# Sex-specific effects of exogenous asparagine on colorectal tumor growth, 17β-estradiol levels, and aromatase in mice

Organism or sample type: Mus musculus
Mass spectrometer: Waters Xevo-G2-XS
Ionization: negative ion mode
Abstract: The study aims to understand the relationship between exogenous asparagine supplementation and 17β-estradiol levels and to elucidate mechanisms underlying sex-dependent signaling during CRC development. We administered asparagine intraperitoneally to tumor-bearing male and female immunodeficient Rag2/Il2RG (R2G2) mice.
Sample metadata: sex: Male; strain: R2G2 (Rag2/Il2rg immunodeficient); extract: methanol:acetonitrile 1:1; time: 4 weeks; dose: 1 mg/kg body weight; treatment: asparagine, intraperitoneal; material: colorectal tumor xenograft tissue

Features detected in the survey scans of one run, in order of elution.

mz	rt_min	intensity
898.557	1.65	1.8e3
349.235	1.65	1.1e3
254.219	1.65	8.8e2
924.615	1.65	8.0e2
343.088	1.65	4.3e3
332.057	1.65	2.4e3
353.197	1.65	2.0e3
199.095	1.65	2.0e3
580.352	1.65	1.4e3
364.067	1.65	1.3e3
454.114	1.65	1.2e3
318.061	1.65	1.1e3
904.596	1.65	9.4e2
968.617	1.65	9.2e2
279.054	1.66	2.1e3
298.076	1.66	1.9e3
193.049	1.66	1.3e3
397.223	1.66	1.3e3
726.996	1.66	1.0e3
698.551	1.66	9.0e2
901.603	1.66	8.9e2
299.109	1.66	7.7e2
297.082	1.66	4.9e3
257.100	1.66	2.8e3
188.135	1.66	1.8e3
594.173	1.66	1.6e3
135.943	1.66	1.3e3
287.219	1.66	1.2e3
429.221	1.66	1.2e3
762.531	1.66	8.1e2
203.030	1.67	3.3e3
191.070	1.67	3.2e3
837.581	1.67	2.1e3
860.573	1.67	1.6e3
183.101	1.67	1.4e3
902.596	1.67	1.2e3
277.217	1.67	1.1e3
334.054	1.67	1.1e3
151.038	1.67	9.1e2
159.100	1.67	4.3e3
